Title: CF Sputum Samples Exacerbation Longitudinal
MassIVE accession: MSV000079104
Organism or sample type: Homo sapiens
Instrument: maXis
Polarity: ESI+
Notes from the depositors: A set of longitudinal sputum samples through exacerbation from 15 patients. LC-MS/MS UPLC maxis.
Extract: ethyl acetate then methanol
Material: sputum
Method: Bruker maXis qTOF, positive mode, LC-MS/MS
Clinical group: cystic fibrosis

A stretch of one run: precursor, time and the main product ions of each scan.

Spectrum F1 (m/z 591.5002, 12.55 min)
**big peaks (above 40% of base peak)** 591.4996
**mid-size peaks (10-40%)** 589.5082, 589.4099, 489.4297, 421.9198, 323.1176, 320.3332, 270.9861, 233.0771, 226.9639, 200.9492, 153.0189, 141.1841, 128.9562

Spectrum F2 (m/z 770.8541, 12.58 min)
**big peaks (above 40% of base peak)** 430.9149, 362.9290, 226.9531
**mid-size peaks (10-40%)** 767.8232, 432.9134, 363.9324, 294.9421, 292.9309, 202.9913, 185.0764, 159.9695, 158.9667, 150.1313, 129.9843

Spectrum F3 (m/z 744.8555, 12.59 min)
**big peaks (above 40% of base peak)** 540.8937, 474.9504, 472.9017, 469.9306, 404.9120, 336.9305
**mid-size peaks (10-40%)** 692.8314, 475.9456, 430.9137, 294.9465, 294.1482, 226.9585, 200.9521, 194.9989

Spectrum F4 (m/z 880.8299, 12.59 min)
**big peaks (above 40% of base peak)** 741.8761, 610.9092, 609.8857, 608.8745, 605.9055, 336.9297, 226.9520
**mid-size peaks (10-40%)** 814.7653, 635.8980, 476.9404, 474.9432, 472.9141, 158.9685, 150.1301

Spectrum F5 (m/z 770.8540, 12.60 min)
**big peaks (above 40% of base peak)** 362.9296, 226.9528
**mid-size peaks (10-40%)** 431.9261, 430.9135, 363.9269, 294.9414, 158.9648
**small peaks (below 10%)** 703.6592, 363.9509, 264.1273, 263.1495, 227.9520, 164.0096, 145.9988

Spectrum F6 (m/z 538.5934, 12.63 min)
**big peaks (above 40% of base peak)** 538.5933
**mid-size peaks (10-40%)** 521.5869, 520.5956, 282.3175, 200.9556, 197.9749, 158.9671, 132.9905, 129.9902
**small peaks (below 10%)** 362.9388, 281.2940, 226.9527, 208.9521, 90.9785

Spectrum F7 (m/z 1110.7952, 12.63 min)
**big peaks (above 40% of base peak)** 1007.7422, 995.7206, 851.3184, 838.8449, 741.8737, 703.8981, 702.8594, 634.8792, 591.5007, 566.8906, 430.9197, 270.9783, 226.9540, 158.9693

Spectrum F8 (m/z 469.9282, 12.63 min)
**big peaks (above 40% of base peak)** 265.9592, 129.9885
**mid-size peaks (10-40%)** 402.1866, 240.9943, 226.9538, 217.1141, 211.0950, 201.9577, 200.9491, 161.0159, 160.9704, 147.9943, 143.0013, 140.1408

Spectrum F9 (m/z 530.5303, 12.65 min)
**big peaks (above 40% of base peak)** 530.5297
**mid-size peaks (10-40%)** 528.5547, 498.8171, 497.3314, 475.3596, 366.1687, 363.9860, 358.1472, 298.9187, 268.3129, 243.9445, 226.9552, 200.9483, 135.0056

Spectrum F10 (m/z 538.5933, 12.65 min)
**big peaks (above 40% of base peak)** 538.5929, 200.9533
**mid-size peaks (10-40%)** 346.2333, 298.9083, 286.3134, 282.3211, 270.9807, 269.9682, 267.0560, 265.9664, 240.2688, 226.9520, 158.9614, 129.9891

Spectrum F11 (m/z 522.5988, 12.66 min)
**big peaks (above 40% of base peak)** 522.5978
**mid-size peaks (10-40%)** 520.5875, 483.5740, 456.3233, 355.0842, 351.1910, 312.1544, 302.1479, 281.3074, 270.3215, 252.9788, 158.9643, 142.9561, 130.1568

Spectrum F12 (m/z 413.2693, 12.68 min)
**big peaks (above 40% of base peak)** 343.1813, 301.1248, 189.0176, 173.1326, 170.9998, 162.9401, 158.9592, 156.9832, 151.1291, 150.1297, 116.0547
**mid-size peaks (10-40%)** 275.1232, 262.9351, 135.1096

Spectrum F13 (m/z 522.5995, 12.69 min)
**big peaks (above 40% of base peak)** 522.6021
**mid-size peaks (10-40%)** 520.2898, 519.3415, 386.1964, 376.3263, 343.9633, 311.1531, 296.3367, 270.3280, 235.1294, 232.0967, 164.9386, 162.9383, 127.1501

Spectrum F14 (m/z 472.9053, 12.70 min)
**big peaks (above 40% of base peak)** 200.9536, 135.0029
**mid-size peaks (10-40%)** 471.3674, 471.3353, 471.2248, 332.8959, 278.0391, 270.9763, 243.0843, 221.9767, 205.0807, 181.0884, 158.9679, 129.9899

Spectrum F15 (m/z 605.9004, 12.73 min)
**big peaks (above 40% of base peak)** 200.9523
**mid-size peaks (10-40%)** 508.5630, 475.3076, 436.8561, 404.9212, 361.2006, 336.9131, 329.2603, 282.3184, 265.9635, 226.9538, 197.9783, 158.9668, 129.9866

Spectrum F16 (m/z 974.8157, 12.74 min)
**big peaks (above 40% of base peak)** 630.6258, 566.9010, 498.9055, 430.9214, 362.9280
**mid-size peaks (10-40%)** 955.7501, 702.8648, 634.8771, 631.7062, 566.9434, 499.9101, 335.1328, 226.9523, 158.9650

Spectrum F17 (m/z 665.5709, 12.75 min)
**big peaks (above 40% of base peak)** 665.5748, 311.2984, 226.9528
**mid-size peaks (10-40%)** 536.5668, 420.8781, 392.0971, 366.9117, 310.3848, 257.0403, 255.1168, 175.9459, 174.9442, 159.9670, 158.9634

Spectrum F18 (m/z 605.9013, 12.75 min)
**big peaks (above 40% of base peak)** 282.3220, 226.9542, 200.9549
**mid-size peaks (10-40%)** 603.4091, 468.8776, 450.9908, 436.5193, 363.9253, 310.3567, 268.9294, 265.9601, 197.9775, 137.0971, 129.9875

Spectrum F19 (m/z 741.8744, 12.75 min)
**big peaks (above 40% of base peak)** 336.9277, 265.9625, 226.9536, 200.9546
**mid-size peaks (10-40%)** 739.7233, 670.6284, 602.5488, 474.9648, 443.9268, 430.9157, 404.9129, 362.9257, 270.9927, 129.9866

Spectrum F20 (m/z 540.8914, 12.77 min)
**big peaks (above 40% of base peak)** 538.5952, 200.9527
**mid-size peaks (10-40%)** 538.6802, 520.5794, 503.2467, 299.1079, 293.2035, 286.3075, 282.3197, 226.9510, 175.0311, 158.9668, 135.0022, 129.9878

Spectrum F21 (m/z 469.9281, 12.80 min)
**big peaks (above 40% of base peak)** 200.9535, 158.9644, 129.9866
**mid-size peaks (10-40%)** 431.2793, 353.1891, 332.1520, 317.2276, 267.0593, 265.9582, 243.9383, 226.9483, 197.9773, 132.9829, 106.9507

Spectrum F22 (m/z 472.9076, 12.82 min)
**big peaks (above 40% of base peak)** 200.9530
**mid-size peaks (10-40%)** 471.3214, 471.2794, 313.9009, 295.0842, 270.9881, 266.9877, 227.9555, 226.9500, 201.0339, 158.9629, 135.0029, 130.9886, 107.9658

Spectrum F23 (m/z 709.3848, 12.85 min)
**big peaks (above 40% of base peak)** 709.3874, 644.5403, 643.5410, 430.9157, 226.9513
**mid-size peaks (10-40%)** 707.5024, 678.8116, 401.2253, 380.1310, 379.9253, 362.9195, 299.0632, 265.9838, 129.9866

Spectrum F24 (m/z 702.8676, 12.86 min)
**big peaks (above 40% of base peak)** 226.9521
**mid-size peaks (10-40%)** 362.9303, 294.9386
**small peaks (below 10%)** 475.3640, 430.9137, 365.2857, 364.2518, 363.9200, 362.9729, 227.9529, 185.0737, 184.0743, 158.9633, 135.0056

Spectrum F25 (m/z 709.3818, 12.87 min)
**big peaks (above 40% of base peak)** 706.8145, 665.5974, 644.5266, 643.5300, 509.2319, 437.1889, 432.1766, 430.9012, 385.1841, 382.2992, 309.9922, 290.9926, 226.9539, 218.9361

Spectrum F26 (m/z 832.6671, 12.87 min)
**big peaks (above 40% of base peak)** 832.6674, 226.9541
**mid-size peaks (10-40%)** 493.2191, 447.8982, 430.9330, 422.8932, 420.8940, 379.9292, 338.9656, 218.9161, 201.9605, 200.9521, 192.0725, 158.9662

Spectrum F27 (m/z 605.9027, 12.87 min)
**big peaks (above 40% of base peak)** 265.9636, 200.9527
**mid-size peaks (10-40%)** 521.5844, 468.8905, 366.9117, 337.1506, 336.9339, 294.9372, 282.3220, 226.9500, 197.9867, 175.0021, 158.9668, 129.9890

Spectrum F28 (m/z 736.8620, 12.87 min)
**big peaks (above 40% of base peak)** 667.5653, 226.9521, 158.9618
**mid-size peaks (10-40%)** 588.0595, 566.8945, 469.9556, 430.9132, 421.9688, 396.9117, 366.9041, 362.9297, 361.2914, 160.9679, 150.1228

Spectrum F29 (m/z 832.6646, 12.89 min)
**big peaks (above 40% of base peak)** 832.6667
**mid-size peaks (10-40%)** 694.5787, 619.9269, 556.9108, 521.8526, 490.9279, 489.8815, 472.9026, 442.3097, 352.9012, 226.9515, 224.0243, 158.9618, 141.9584

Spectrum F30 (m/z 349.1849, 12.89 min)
**big peaks (above 40% of base peak)** 349.1885
**mid-size peaks (10-40%)** 337.1689, 288.1512, 261.1278
**small peaks (below 10%)** 294.8791

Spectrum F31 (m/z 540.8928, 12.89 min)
**big peaks (above 40% of base peak)** 538.5956, 200.9524
**mid-size peaks (10-40%)** 520.5784, 289.1724, 286.3375, 282.3232, 270.9828, 268.9424, 226.9523, 197.9759, 178.9895, 161.0260, 135.0052, 132.9668

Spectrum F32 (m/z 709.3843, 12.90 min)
**big peaks (above 40% of base peak)** 643.5333, 401.9352, 226.9543, 158.9642
**mid-size peaks (10-40%)** 644.5224, 534.4114, 502.8791, 438.1870, 425.0692, 370.9598, 299.2043, 281.9319, 227.9544, 150.1301

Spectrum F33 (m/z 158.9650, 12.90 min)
**big peaks (above 40% of base peak)** 146.0844, 145.0738, 144.0790, 143.0703, 108.0837
**mid-size peaks (10-40%)** 131.0734, 117.0560

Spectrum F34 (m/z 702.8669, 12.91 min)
**big peaks (above 40% of base peak)** 226.9523
**mid-size peaks (10-40%)** 430.9151, 362.9290, 294.9379, 158.9642
**small peaks (below 10%)** 561.5306, 488.9103, 339.2820, 270.9776, 227.9586, 184.0740, 150.1252, 135.0056, 90.9728

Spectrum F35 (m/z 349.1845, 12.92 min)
**big peaks (above 40% of base peak)** 349.1826
**mid-size peaks (10-40%)** 331.1806, 277.1405

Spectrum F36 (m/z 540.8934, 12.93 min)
**big peaks (above 40% of base peak)** 538.5939, 200.9543, 135.0051, 129.9906
**mid-size peaks (10-40%)** 521.6055, 283.3170, 282.3331, 268.2966, 238.9319, 215.9866, 203.0707, 202.9913, 197.9785, 158.9722

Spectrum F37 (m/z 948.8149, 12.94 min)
**big peaks (above 40% of base peak)** 676.8728, 673.8756, 610.9069, 226.9545
**mid-size peaks (10-40%)** 946.7258, 882.7447, 809.8524, 606.9045, 605.9145, 592.4985, 537.9460, 430.9205, 414.2654, 362.9367

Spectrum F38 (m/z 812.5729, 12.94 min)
**big peaks (above 40% of base peak)** 150.1287
**mid-size peaks (10-40%)** 680.7678, 469.9284, 431.9243, 430.9167, 404.9153, 362.9286, 336.9248, 270.9766, 265.9656, 230.9279, 226.9505, 200.9570, 151.1332

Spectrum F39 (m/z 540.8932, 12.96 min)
**big peaks (above 40% of base peak)** 538.5942, 200.9527
**mid-size peaks (10-40%)** 539.2698, 404.9172, 339.3797, 297.1870, 282.3190, 270.9794, 269.2983, 265.9603, 223.0900, 158.9648, 135.0027, 129.9888

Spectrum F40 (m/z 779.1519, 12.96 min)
**big peaks (above 40% of base peak)** 779.1505, 226.9563
**mid-size peaks (10-40%)** 776.7086, 721.4763, 537.9414, 460.2002, 425.1308, 413.2574, 401.9352, 265.9611, 234.8884, 216.9177, 200.9492, 157.1203

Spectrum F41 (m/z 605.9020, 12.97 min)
**big peaks (above 40% of base peak)** 265.9642, 226.9518, 200.9545
**mid-size peaks (10-40%)** 603.4333, 539.5998, 475.3379, 392.8304, 282.3181, 270.9992, 267.1080, 172.1128, 159.9695, 158.9629, 134.9986

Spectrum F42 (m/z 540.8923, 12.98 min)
**big peaks (above 40% of base peak)** 538.5963, 200.9539
**mid-size peaks (10-40%)** 522.6075, 520.5929, 286.3143, 270.9783, 265.9632, 226.9501, 187.0310, 158.9642, 135.0049, 129.9847, 121.0623
**small peaks (below 10%)** 494.2849

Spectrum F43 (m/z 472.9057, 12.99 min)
**big peaks (above 40% of base peak)** 471.3371, 200.9527, 158.9649, 135.0056, 129.9881
**mid-size peaks (10-40%)** 470.3439, 413.2627, 348.9085, 311.1391, 268.0228, 226.9800, 183.0703, 172.1069, 123.0421

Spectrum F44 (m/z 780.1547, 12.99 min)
**big peaks (above 40% of base peak)** 780.1594, 498.9016, 430.9163, 294.9474, 226.9512, 158.9626
**mid-size peaks (10-40%)** 721.4695, 538.9158, 439.2406, 437.8778, 389.3120, 381.2998, 362.2756, 243.9321

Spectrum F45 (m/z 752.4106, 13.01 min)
**big peaks (above 40% of base peak)** 709.3843, 226.9487
**mid-size peaks (10-40%)** 713.4224, 712.3994, 711.3874, 710.3840, 619.5325, 430.9281, 420.8840, 413.2979, 361.2693, 327.2375, 164.0147, 158.9697

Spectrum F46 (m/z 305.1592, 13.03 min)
**big peaks (above 40% of base peak)** 305.1587
**mid-size peaks (10-40%)** 261.1439, 212.2379, 171.8388, 158.9617, 150.1252, 91.0564
**small peaks (below 10%)** 143.1488

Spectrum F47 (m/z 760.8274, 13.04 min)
**big peaks (above 40% of base peak)** 488.8870, 226.9526, 158.9682
**mid-size peaks (10-40%)** 508.8592, 420.8779, 362.9273, 352.9019, 345.2046, 336.9312, 294.9348, 265.9660, 216.9219, 200.9487, 129.9889

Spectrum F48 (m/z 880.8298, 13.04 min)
**big peaks (above 40% of base peak)** 469.9181, 430.9181, 336.9276, 226.9522
**mid-size peaks (10-40%)** 566.9034, 540.8904, 472.9011, 447.9170, 440.8752, 406.9556, 404.9147, 362.9216, 315.0055, 158.9630

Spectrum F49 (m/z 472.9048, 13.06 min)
**big peaks (above 40% of base peak)** 200.9500, 158.9623, 135.0037
**mid-size peaks (10-40%)** 413.2615, 387.2531, 330.9018, 252.8712, 239.0918, 230.9309, 227.9525, 199.1000, 172.1180, 129.9886, 116.0547

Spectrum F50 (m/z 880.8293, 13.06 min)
**big peaks (above 40% of base peak)** 744.8849, 608.8832, 226.9526
**mid-size peaks (10-40%)** 805.7863, 799.2238, 746.5157, 723.5419, 678.8945, 676.8700, 540.9459, 540.8974, 474.9337, 472.9016, 158.9618

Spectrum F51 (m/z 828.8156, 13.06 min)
**big peaks (above 40% of base peak)** 556.8646, 430.9204, 420.8913, 226.9532
**mid-size peaks (10-40%)** 762.8392, 692.8536, 683.3510, 566.9028, 558.8555, 498.8860, 469.9254, 463.0736, 413.2615, 200.9538

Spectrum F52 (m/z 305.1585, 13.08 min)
**big peaks (above 40% of base peak)** 212.2386, 135.0541, 91.0519
**mid-size peaks (10-40%)** 286.0941, 276.1649, 275.1661, 213.2388
**small peaks (below 10%)** 289.7886

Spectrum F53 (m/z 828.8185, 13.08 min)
**big peaks (above 40% of base peak)** 626.8658, 624.8447, 430.9272, 362.9296, 226.9520, 158.9694
**mid-size peaks (10-40%)** 770.8427, 725.7974, 704.8422, 642.1633, 572.8533, 521.1390, 472.9025, 422.9096

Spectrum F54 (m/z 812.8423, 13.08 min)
**big peaks (above 40% of base peak)** 540.8912, 472.9031, 362.9241, 226.9507, 150.1277
**mid-size peaks (10-40%)** 746.5043, 676.8795, 608.8746, 541.8931, 474.9454, 430.9197, 404.9151, 362.9881, 208.0050

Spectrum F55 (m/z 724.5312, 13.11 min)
**big peaks (above 40% of base peak)** 724.5405, 681.4858, 664.4666, 540.4786, 226.9543, 164.0098
**mid-size peaks (10-40%)** 665.4707, 472.9073, 453.1658, 404.9222, 364.2784, 200.9530, 158.9611, 120.9638

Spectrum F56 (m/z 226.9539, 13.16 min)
**big peaks (above 40% of base peak)** 167.0746, 128.1439, 90.9785
**mid-size peaks (10-40%)** 211.1179, 210.1275, 196.1038, 186.1094, 166.0651, 118.9346, 114.1246

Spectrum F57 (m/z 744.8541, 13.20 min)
**big peaks (above 40% of base peak)** 404.9198, 336.9249, 226.9534, 200.9509
**mid-size peaks (10-40%)** 682.4819, 605.5588, 603.5360, 519.8949, 472.9063, 304.9090, 268.9326, 262.9900, 227.9566, 158.9644

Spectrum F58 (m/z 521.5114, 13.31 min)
**big peaks (above 40% of base peak)** 507.4947, 498.9945, 498.4931, 489.4870, 480.4803, 452.0015, 445.3074, 442.4915, 442.4394, 433.4767, 417.8376, 408.8513, 350.8927, 234.9342

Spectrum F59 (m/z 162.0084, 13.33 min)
**big peaks (above 40% of base peak)** 135.1073, 134.9431, 134.0948
**mid-size peaks (10-40%)** 156.9752, 140.0324, 135.1304, 122.9490, 122.0947, 121.0886, 120.9529, 118.9237, 104.0095, 97.9938, 97.9722

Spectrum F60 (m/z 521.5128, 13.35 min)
**big peaks (above 40% of base peak)** 507.5005, 498.4930, 451.4863, 442.4884, 424.4748
**mid-size peaks (10-40%)** 489.4870, 464.3464, 452.4982, 447.8013, 434.1731, 431.7795, 430.3375, 410.4423, 395.9948

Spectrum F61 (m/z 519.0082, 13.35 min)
**big peaks (above 40% of base peak)** 507.5001, 498.4914, 442.4837, 386.4763
**mid-size peaks (10-40%)** 493.2500, 474.8217, 458.8094, 451.9924, 443.7632, 428.8278, 395.4861, 371.8496, 262.9512, 150.9660

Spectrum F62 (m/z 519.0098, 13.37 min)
**big peaks (above 40% of base peak)** 507.5090, 498.4927, 451.4920, 442.4836
**mid-size peaks (10-40%)** 507.9976, 498.9913, 489.5025, 480.9866, 448.8463, 441.3600, 424.4808, 403.4527, 371.2627, 324.8944

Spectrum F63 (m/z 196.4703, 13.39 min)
**big peaks (above 40% of base peak)** 188.9146, 174.9708, 170.9638, 156.9616, 143.9500
**mid-size peaks (10-40%)** 194.9062, 191.9401, 182.9975, 171.9640, 142.9560, 136.9400, 134.9402, 127.9682, 116.9300

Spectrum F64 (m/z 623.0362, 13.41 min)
**big peaks (above 40% of base peak)** 623.0355
**mid-size peaks (10-40%)** 566.7557, 542.0018, 540.0119, 526.3129, 481.8381, 477.9840, 474.4792, 470.8318, 461.2596, 453.2632, 355.0017, 164.1192, 129.1100

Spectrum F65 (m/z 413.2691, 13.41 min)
**big peaks (above 40% of base peak)** 370.8883, 369.8665, 368.8905, 367.8653, 352.8748, 349.8905, 337.8380, 336.8604, 334.8628, 332.8624, 316.8530, 315.3941, 274.8888, 236.9334

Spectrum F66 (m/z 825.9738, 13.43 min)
**big peaks (above 40% of base peak)** 825.9645, 666.1777
**mid-size peaks (10-40%)** 823.5541, 822.0242, 751.3519, 715.1936, 714.7200, 691.2083, 688.7095, 686.7628, 669.6494, 526.7559, 428.3210, 104.1070

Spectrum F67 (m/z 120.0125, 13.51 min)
**big peaks (above 40% of base peak)** 107.0681, 106.0675, 97.9958
**mid-size peaks (10-40%)** 116.9720, 92.0504

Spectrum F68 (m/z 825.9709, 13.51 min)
**big peaks (above 40% of base peak)** 825.9726
**mid-size peaks (10-40%)** 742.7087, 740.7358, 710.7033, 704.7101, 688.1613, 670.7726, 645.0361, 644.0256, 643.6923, 634.7761, 610.8478, 594.8743, 207.1465

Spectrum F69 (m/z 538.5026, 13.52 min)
**big peaks (above 40% of base peak)** 507.5015, 498.4970, 480.4828
**mid-size peaks (10-40%)** 510.0067, 507.4236, 499.0020, 489.4952, 458.2895, 456.4550, 451.9972, 451.4926, 442.4937, 433.4933, 424.4741

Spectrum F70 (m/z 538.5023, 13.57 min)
**big peaks (above 40% of base peak)** 507.5043, 498.4949, 480.4795, 451.4953
**mid-size peaks (10-40%)** 499.0009, 489.4920, 472.5044, 442.4853, 433.8704, 433.4806, 424.4901, 424.3883, 299.3007, 188.1212

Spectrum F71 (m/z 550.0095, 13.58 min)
**big peaks (above 40% of base peak)** 519.5063, 519.0118, 510.0072, 507.4948, 498.5012, 489.5090, 457.3058, 115.9583
**mid-size peaks (10-40%)** 526.5092, 497.4712, 480.7684, 424.4803, 395.9963, 310.9776

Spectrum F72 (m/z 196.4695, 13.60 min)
**big peaks (above 40% of base peak)** 174.9736, 156.9645
**mid-size peaks (10-40%)** 175.9779, 171.9614, 157.0181, 155.9476, 140.9619, 138.9602, 134.9408, 132.9622, 123.0124, 120.9573, 106.9939, 101.9837

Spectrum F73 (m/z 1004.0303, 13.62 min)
**big peaks (above 40% of base peak)** 943.9874, 519.0150
**mid-size peaks (10-40%)** 947.0236, 945.0064, 943.7383, 942.7237, 922.0080, 889.5932, 836.6331, 818.6839, 807.6968, 746.3198, 179.0694, 172.0580

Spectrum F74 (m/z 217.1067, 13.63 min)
**big peaks (above 40% of base peak)** 203.0622, 200.9445, 199.9977, 191.9418, 174.0031, 165.0025, 160.9376, 156.9707, 152.9573, 148.0161, 105.0452, 97.9911, 96.9289, 88.9530

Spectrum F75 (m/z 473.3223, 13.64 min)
**big peaks (above 40% of base peak)** 473.3255, 373.3709, 349.3658
**mid-size peaks (10-40%)** 408.8995, 380.8724, 378.8440, 370.8841, 364.8978, 350.3784, 349.8570, 301.1490, 261.1439, 213.1152, 200.0666

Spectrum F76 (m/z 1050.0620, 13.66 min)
**big peaks (above 40% of base peak)** 129.0525
**mid-size peaks (10-40%)** 1006.9793, 1005.9601, 997.5459, 950.6166, 944.9798, 943.9962, 838.6663, 795.7224, 566.9215, 511.7995, 493.8026, 337.2639, 132.9048

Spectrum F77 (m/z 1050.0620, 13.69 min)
**big peaks (above 40% of base peak)** 129.0547
**mid-size peaks (10-40%)** 1010.9477, 1006.9714, 1005.9613, 943.9951, 922.0322, 897.6485, 894.1518, 806.2382, 774.6432, 505.8244, 423.3026, 407.8659, 129.0760

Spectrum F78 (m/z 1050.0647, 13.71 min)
**big peaks (above 40% of base peak)** 129.0520
**mid-size peaks (10-40%)** 1026.0001, 1024.9550, 1006.9335, 1005.9395, 952.7286, 848.5912, 831.8333, 804.1995, 578.8250, 557.2631, 429.2485, 347.2265, 130.1545

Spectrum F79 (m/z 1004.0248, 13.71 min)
**big peaks (above 40% of base peak)** 944.0110, 943.9918, 827.9805
**mid-size peaks (10-40%)** 946.0409, 932.5345, 922.6728, 893.6520, 840.1655, 832.7921, 811.6948, 807.0521, 741.2721, 739.1766, 510.0136

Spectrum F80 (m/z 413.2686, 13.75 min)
**big peaks (above 40% of base peak)** 370.8843, 368.8944, 352.3593, 350.8819, 334.8609, 333.2046, 332.8684, 328.8595, 317.8563, 316.8528, 306.3796, 295.2025, 292.9102, 260.9220

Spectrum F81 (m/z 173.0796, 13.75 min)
**big peaks (above 40% of base peak)** 156.9623, 150.0138, 138.9518, 134.9431, 132.0058, 116.9297
**mid-size peaks (10-40%)** 135.9367, 133.9785, 113.0133, 104.0136, 99.9898, 93.0709, 88.9530, 88.0144

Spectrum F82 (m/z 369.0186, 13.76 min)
**big peaks (above 40% of base peak)** 351.8551, 336.3982, 335.8746, 328.0198, 312.2388, 307.9981, 302.1514, 299.8939, 299.8449, 297.9012, 275.9060, 239.8772, 221.1087, 135.1212

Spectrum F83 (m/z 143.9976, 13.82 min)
**big peaks (above 40% of base peak)** 133.9808, 128.9675, 124.9737, 115.9732, 97.9643
**mid-size peaks (10-40%)** 134.9454, 122.0189, 116.9289, 106.9631

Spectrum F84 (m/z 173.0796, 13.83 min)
**big peaks (above 40% of base peak)** 156.9661, 152.9105, 148.9813, 138.9529, 134.9801, 134.9419, 133.9785, 132.0702, 131.0620, 124.9716
**mid-size peaks (10-40%)** 152.9573, 148.9522, 115.9882, 100.9913

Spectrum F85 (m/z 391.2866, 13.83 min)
**big peaks (above 40% of base peak)** 149.0253
**mid-size peaks (10-40%)** 352.8712, 343.9449, 337.9001, 334.3572, 314.9020, 310.3672, 307.9981, 302.8887, 295.2061, 279.8938, 250.8403, 246.9283, 215.9310

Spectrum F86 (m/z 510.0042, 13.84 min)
**big peaks (above 40% of base peak)** 498.4927, 484.3313, 469.1637, 451.4896, 449.7997, 435.6631, 411.3419, 406.9179, 399.8352, 398.2847, 375.3463, 370.8940, 352.8563, 337.3918

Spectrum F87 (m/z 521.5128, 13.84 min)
**big peaks (above 40% of base peak)** 507.4995, 498.4989, 489.4955, 480.4834, 451.9890, 451.4946, 442.4883, 424.4835, 395.4834
**mid-size peaks (10-40%)** 500.4942, 498.5949, 480.9972, 479.8019, 447.9613

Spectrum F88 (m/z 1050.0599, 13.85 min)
**big peaks (above 40% of base peak)** 1005.9662, 129.0526
**mid-size peaks (10-40%)** 1023.9825, 1006.9877, 1006.9335, 901.6897, 860.6227, 857.5370, 852.5962, 560.6885, 542.8406, 291.1997, 131.0552, 130.0569

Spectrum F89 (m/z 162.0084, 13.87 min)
**big peaks (above 40% of base peak)** 154.9624, 149.1198, 148.1105, 137.9723, 135.1027, 134.0968, 131.0598, 124.9747, 122.0233, 117.0732, 115.9668, 106.9651, 102.0118, 101.9495

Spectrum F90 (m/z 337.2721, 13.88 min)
**big peaks (above 40% of base peak)** 331.2241, 329.2061, 305.9234, 296.9160, 294.9188, 290.3072, 284.8909, 281.8918, 276.9087, 256.8806, 248.2215, 238.9226, 202.9601, 159.1123

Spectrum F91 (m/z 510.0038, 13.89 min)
**big peaks (above 40% of base peak)** 480.4978, 468.4725, 461.0159, 450.8555, 445.8661, 411.1441, 407.2070, 388.8949, 370.8831, 369.3937, 97.1014
**mid-size peaks (10-40%)** 435.5177, 424.8435, 388.8440
